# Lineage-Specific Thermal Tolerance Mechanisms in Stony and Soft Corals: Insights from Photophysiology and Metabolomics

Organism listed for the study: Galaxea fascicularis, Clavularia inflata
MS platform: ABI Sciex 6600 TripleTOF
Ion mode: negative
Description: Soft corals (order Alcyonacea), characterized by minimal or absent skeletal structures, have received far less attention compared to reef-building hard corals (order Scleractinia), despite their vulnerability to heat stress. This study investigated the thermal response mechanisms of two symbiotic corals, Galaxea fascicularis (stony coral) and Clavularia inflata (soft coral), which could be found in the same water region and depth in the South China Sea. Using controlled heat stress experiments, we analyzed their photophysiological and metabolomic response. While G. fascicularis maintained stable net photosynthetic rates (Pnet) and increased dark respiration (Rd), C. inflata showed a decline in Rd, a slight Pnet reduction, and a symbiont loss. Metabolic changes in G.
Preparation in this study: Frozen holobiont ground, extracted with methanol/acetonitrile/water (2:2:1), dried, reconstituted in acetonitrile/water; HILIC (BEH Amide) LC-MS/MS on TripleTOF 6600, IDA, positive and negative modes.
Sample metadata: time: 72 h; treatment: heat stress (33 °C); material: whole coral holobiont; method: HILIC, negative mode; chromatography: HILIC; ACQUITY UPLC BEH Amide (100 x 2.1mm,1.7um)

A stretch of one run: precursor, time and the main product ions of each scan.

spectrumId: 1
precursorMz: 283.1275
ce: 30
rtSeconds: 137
productMz: [112.0741, 114.0946, 140.0699, 158.0841]
rel_int: [26, 26, 100, 30]

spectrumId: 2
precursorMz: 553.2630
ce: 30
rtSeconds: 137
productMz: [553.2683, 553.3258]
rel_int: [100, 1]

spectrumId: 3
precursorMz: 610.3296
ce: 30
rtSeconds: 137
productMz: [78.9627, 436.2888, 437.2800, 494.2753, 494.3003, 536.3687, 553.2722]
rel_int: [5, 44, 100, 59, 24, 37, 69]

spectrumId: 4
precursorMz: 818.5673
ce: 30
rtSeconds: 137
productMz: [301.2212, 327.2292, 722.4902, 744.5533, 746.5175, 757.5794, 768.5632, 784.5321, 784.5532, 818.5593]
rel_int: [11, 12, 13, 100, 33, 7, 7, 16, 36, 67]

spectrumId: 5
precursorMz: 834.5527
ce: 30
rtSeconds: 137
productMz: [301.2245, 303.2257, 722.5068, 760.5371, 760.5854, 777.5703, 784.5634, 807.5103, 818.5298, 834.5442]
rel_int: [3, 8, 100, 4, 10, 3, 11, 3, 4, 6]

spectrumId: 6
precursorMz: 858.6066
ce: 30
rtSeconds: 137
productMz: [255.2282, 283.2394, 327.2279, 737.5388, 739.5018, 780.5925, 784.5707, 799.5434, 854.6025, 858.6021]
rel_int: [2, 3, 21, 2, 5, 18, 100, 2, 2, 23]

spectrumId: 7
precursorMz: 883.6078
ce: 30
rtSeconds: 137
productMz: [87.0080, 720.4997, 722.5038, 723.4976, 723.5191, 807.0060, 808.6195, 809.5608, 809.6176, 883.6022]
rel_int: [3, 3, 4, 8, 4, 4, 7, 5, 100, 11]

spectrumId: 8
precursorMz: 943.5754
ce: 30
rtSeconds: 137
productMz: [304.2320, 722.4974, 750.5357, 750.5834, 751.4814, 751.5440, 752.5553, 809.5879, 809.6264, 943.5754]
rel_int: [4, 6, 13, 12, 5, 100, 29, 15, 22, 18]

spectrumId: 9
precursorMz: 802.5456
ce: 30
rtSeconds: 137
productMz: [301.2198, 303.2320, 466.3237, 728.5563, 750.5218, 750.5342, 750.5541, 752.5563, 784.5522, 802.5561]
rel_int: [1, 4, 1, 34, 2, 2, 8, 100, 3, 8]

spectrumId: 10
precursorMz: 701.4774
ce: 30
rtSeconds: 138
productMz: [701.4822, 701.5354, 701.5596]
rel_int: [100, 22, 18]

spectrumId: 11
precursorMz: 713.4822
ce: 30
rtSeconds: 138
productMz: [377.2581, 510.4611, 713.4899]
rel_int: [9, 26, 100]

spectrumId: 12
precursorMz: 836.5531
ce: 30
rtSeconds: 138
productMz: [303.2311, 466.3286, 724.5140, 752.5639, 762.5092, 776.5522, 784.5693, 786.5672, 826.5800, 826.6058]
rel_int: [4, 2, 3, 100, 9, 3, 3, 2, 5, 3]

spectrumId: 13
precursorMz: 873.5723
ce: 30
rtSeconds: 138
productMz: [61.9882, 722.5173, 723.4841, 723.5112, 770.5562, 784.5562, 799.5914, 841.5652, 873.5811]
rel_int: [2, 13, 18, 100, 10, 2, 34, 5, 39]

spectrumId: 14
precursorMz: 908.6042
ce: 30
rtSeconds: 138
productMz: [141.0166, 397.1339, 398.1243, 721.4954, 722.5164, 748.5105, 750.5233, 752.5488, 834.4799, 834.6541]
rel_int: [100, 21, 13, 15, 39, 24, 16, 41, 12, 47]

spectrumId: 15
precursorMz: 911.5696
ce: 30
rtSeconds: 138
productMz: [255.2283, 303.2264, 635.3663, 720.4968, 722.5127, 748.5059, 751.5418, 753.5587, 764.4615, 781.5914]
rel_int: [3, 5, 5, 42, 100, 3, 7, 3, 3, 4]

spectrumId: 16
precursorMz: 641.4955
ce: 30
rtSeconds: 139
productMz: [152.9915, 327.2302, 641.4998]
rel_int: [3, 2, 100]

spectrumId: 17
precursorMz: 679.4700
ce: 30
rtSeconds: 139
productMz: [275.2018, 377.2391, 377.2644, 395.2522, 641.4959, 679.4662]
rel_int: [2, 53, 12, 5, 15, 100]

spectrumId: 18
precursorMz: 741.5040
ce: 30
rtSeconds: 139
productMz: [59.0137, 120.9712, 165.0933, 277.2250, 377.2374, 437.2584]
rel_int: [46, 83, 19, 100, 29, 94]

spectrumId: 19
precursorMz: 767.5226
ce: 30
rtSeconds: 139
productMz: [59.0139, 303.2166, 303.2356, 304.2242, 304.2492, 332.2642, 462.3376, 693.4686, 767.5323]
rel_int: [2, 1, 7, 2, 2, 2, 5, 1, 100]

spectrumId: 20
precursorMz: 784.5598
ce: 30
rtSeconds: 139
productMz: [255.2342, 327.2290, 337.2376, 365.2571, 474.3436, 710.4960, 721.4969, 724.5400, 766.5052, 784.5492]
rel_int: [5, 65, 5, 5, 5, 12, 7, 16, 4, 100]

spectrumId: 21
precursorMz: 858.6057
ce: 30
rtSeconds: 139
productMz: [255.2279, 283.2397, 327.2316, 474.3420, 739.5065, 750.5489, 784.5727, 796.6143, 824.5750, 858.6079]
rel_int: [2, 2, 20, 2, 5, 11, 100, 1, 1, 20]

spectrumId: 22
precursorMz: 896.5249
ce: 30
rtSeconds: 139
productMz: [331.2607, 722.5029, 722.5263, 722.5707, 725.4512, 771.4999, 792.5450, 792.5722, 822.6035, 837.5671]
rel_int: [2, 10, 5, 1, 1, 2, 4, 4, 100, 3]

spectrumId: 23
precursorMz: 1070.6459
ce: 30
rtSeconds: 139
productMz: [303.2289, 721.5025, 722.5115, 822.5870, 822.6222]
rel_int: [4, 8, 100, 18, 8]

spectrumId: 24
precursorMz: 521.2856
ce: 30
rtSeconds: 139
productMz: [152.9957, 227.0314, 283.2552, 293.2471, 521.2805]
rel_int: [7, 4, 4, 96, 100]

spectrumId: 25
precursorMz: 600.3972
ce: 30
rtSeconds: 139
productMz: [78.9597, 239.2372, 375.2297, 375.2463, 403.2523, 527.2370, 600.3999]
rel_int: [1, 3, 7, 2, 1, 1, 100]

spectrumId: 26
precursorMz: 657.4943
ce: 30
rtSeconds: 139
productMz: [140.0118, 577.2419, 657.4973]
rel_int: [1, 2, 100]

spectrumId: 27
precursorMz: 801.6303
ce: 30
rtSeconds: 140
productMz: [277.2158, 278.2197, 680.4818, 726.5380, 727.5453, 739.5511, 751.5464]
rel_int: [4, 1, 1, 7, 100, 2, 5]

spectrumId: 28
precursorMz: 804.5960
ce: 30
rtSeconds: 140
productMz: [281.2482, 683.5036, 684.5010, 727.5457, 730.5716, 742.5733, 744.5448, 752.5586, 754.5609, 804.5991]
rel_int: [3, 3, 2, 1, 100, 3, 1, 5, 7, 11]

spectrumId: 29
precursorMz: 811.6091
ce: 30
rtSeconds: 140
productMz: [722.5138, 730.5580, 736.4921, 737.4678, 737.5156, 750.5347, 750.5724, 751.5396, 754.5533, 754.5789]
rel_int: [19, 28, 37, 29, 48, 75, 20, 100, 20, 22]

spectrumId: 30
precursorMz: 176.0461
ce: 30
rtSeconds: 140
productMz: [42.0010, 116.9319]
rel_int: [8, 100]

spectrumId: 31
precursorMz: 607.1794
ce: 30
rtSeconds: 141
productMz: [483.2651, 503.1566, 505.1785, 505.1935, 531.1657, 563.1849, 563.2069, 575.1524, 580.3580, 607.1738]
rel_int: [1, 1, 1, 1, 100, 3, 2, 1, 2, 3]

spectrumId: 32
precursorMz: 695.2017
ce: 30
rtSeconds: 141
productMz: [87.0079, 276.2001, 277.2225, 303.2385, 462.3102, 531.1700, 607.1721, 607.1865, 619.2400, 695.2014]
rel_int: [20, 13, 16, 7, 8, 42, 35, 5, 19, 100]

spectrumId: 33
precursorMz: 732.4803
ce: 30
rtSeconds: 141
productMz: [171.0998, 311.1816, 732.4775]
rel_int: [8, 8, 100]

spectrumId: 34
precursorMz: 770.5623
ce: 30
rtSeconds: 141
productMz: [303.2238, 307.2572, 307.2712, 325.1992, 462.2952, 696.5061]
rel_int: [44, 50, 33, 74, 27, 100]

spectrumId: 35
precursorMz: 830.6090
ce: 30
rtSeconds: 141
productMz: [307.2614, 709.5148, 710.5249, 753.5594, 755.5715, 756.5870, 768.5891, 771.5566, 780.5882]
rel_int: [3, 4, 3, 2, 2, 100, 4, 1, 3]

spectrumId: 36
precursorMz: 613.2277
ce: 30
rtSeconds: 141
productMz: [519.2151, 527.2543, 527.2979, 537.2141, 540.1848, 555.2736, 581.1888, 581.2073, 613.2281]
rel_int: [1, 3, 1, 7, 2, 1, 1, 3, 100]

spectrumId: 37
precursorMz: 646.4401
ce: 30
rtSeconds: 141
productMz: [61.9875, 199.1315, 451.2271, 464.2964, 464.3157, 644.3831, 646.4426]
rel_int: [1, 44, 1, 2, 6, 3, 100]

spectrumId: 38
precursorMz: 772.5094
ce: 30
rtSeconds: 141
productMz: [293.1789, 325.1980, 464.2969, 698.5186, 770.0581, 772.5114]
rel_int: [1, 6, 1, 3, 1, 100]

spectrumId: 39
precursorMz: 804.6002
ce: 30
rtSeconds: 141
productMz: [281.2462, 683.4875, 684.5117, 727.5420, 728.5576, 730.5711, 742.5802, 752.5632, 754.5728, 804.6072]
rel_int: [3, 3, 2, 2, 3, 100, 3, 2, 2, 4]

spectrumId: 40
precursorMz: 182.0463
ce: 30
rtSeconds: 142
productMz: [79.9572, 96.9628]
rel_int: [9, 100]

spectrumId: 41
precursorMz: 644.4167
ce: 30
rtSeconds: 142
productMz: [199.1320, 462.2921, 464.3026, 628.4247, 644.4241]
rel_int: [68, 26, 21, 31, 100]

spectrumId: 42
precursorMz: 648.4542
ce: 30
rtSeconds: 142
productMz: [199.1320, 200.1321, 201.1452, 201.1634, 465.3098, 466.3293, 541.2712, 648.4594]
rel_int: [11, 2, 6, 2, 1, 7, 1, 100]

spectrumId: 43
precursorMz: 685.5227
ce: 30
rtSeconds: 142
productMz: [61.9893, 377.2290, 578.2487, 685.5320]
rel_int: [45, 62, 77, 100]

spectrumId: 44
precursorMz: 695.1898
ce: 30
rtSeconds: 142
productMz: [87.0095, 277.2050, 531.1589, 607.1750]
rel_int: [98, 95, 94, 100]

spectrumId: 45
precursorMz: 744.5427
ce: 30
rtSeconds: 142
productMz: [281.2440, 293.1697, 297.1653, 325.1949, 325.2157, 377.2399, 436.2738, 480.3205, 699.4882, 744.5412]
rel_int: [33, 11, 14, 59, 27, 13, 12, 12, 11, 100]

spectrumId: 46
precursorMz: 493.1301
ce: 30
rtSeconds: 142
productMz: [61.9901, 283.2682]
rel_int: [100, 56]

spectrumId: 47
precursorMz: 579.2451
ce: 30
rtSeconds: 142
productMz: [300.0496, 479.2895, 494.3491, 552.3480, 579.2516]
rel_int: [32, 13, 14, 100, 44]

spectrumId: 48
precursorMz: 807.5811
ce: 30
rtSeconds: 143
productMz: [685.4985, 686.5266, 730.5775, 733.5273, 733.5673, 733.5967, 755.5807, 757.6168, 770.5103, 807.5820]
rel_int: [40, 37, 32, 82, 100, 89, 42, 28, 47, 69]

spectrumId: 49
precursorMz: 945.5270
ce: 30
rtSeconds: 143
productMz: [464.3131, 762.5224, 945.5339]
rel_int: [3, 8, 100]

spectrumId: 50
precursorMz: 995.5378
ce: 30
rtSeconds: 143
productMz: [61.9887, 397.1384, 633.3402, 659.3470, 681.3414, 934.5650, 935.5112, 935.5713, 935.5950, 995.5293]
rel_int: [12, 2, 3, 2, 5, 2, 3, 6, 4, 100]

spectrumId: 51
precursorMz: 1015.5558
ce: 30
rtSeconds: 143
productMz: [273.1846, 301.2184, 397.1350, 415.1392, 653.3004, 671.3239, 681.3406, 699.3547, 955.5453, 1015.5599]
rel_int: [4, 12, 27, 7, 6, 6, 12, 100, 29, 6]

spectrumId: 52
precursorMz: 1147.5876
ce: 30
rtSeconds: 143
productMz: [699.3549, 1147.5879]
rel_int: [1, 100]

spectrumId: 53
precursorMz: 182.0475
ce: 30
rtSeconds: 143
productMz: [40.0200, 79.9586, 96.9622]
rel_int: [7, 13, 100]

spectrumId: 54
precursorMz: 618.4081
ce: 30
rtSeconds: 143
productMz: [140.0088, 171.0999, 199.1328, 436.2701, 618.4146]
rel_int: [3, 4, 92, 15, 100]

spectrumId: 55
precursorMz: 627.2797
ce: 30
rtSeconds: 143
productMz: [327.2258, 328.2318, 533.1887, 551.2025, 553.3083, 565.1985, 567.1802, 627.2847]
rel_int: [1, 2, 3, 1, 1, 6, 1, 100]

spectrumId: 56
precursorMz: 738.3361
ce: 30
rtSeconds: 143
productMz: [275.1976, 533.4644, 555.2784, 555.3299, 555.3632, 593.4125, 627.2729, 664.4752]
rel_int: [2, 2, 100, 2, 1, 1, 2, 2]

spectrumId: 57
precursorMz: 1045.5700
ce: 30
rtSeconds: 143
productMz: [87.0086, 277.2157, 327.2285, 397.1397, 398.1427, 707.3472, 716.5305, 716.5585, 985.5765, 1045.5646]
rel_int: [19, 7, 9, 10, 6, 7, 48, 9, 29, 100]

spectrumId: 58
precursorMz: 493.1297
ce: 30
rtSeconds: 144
productMz: [59.0115, 61.9881, 404.2653]
rel_int: [2, 100, 8]

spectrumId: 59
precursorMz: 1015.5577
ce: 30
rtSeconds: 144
productMz: [301.2162, 397.1310, 415.1433, 653.3124, 671.3232, 681.3371, 681.3585, 699.3575, 832.5624, 955.5396]
rel_int: [6, 20, 6, 6, 5, 5, 3, 100, 3, 23]

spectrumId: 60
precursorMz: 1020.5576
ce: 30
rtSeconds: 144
productMz: [61.9890, 301.2221, 658.3447, 682.3491, 684.3315, 957.5545, 959.5538, 960.5644, 960.5966, 1020.5472]
rel_int: [63, 4, 4, 9, 4, 5, 5, 22, 9, 100]
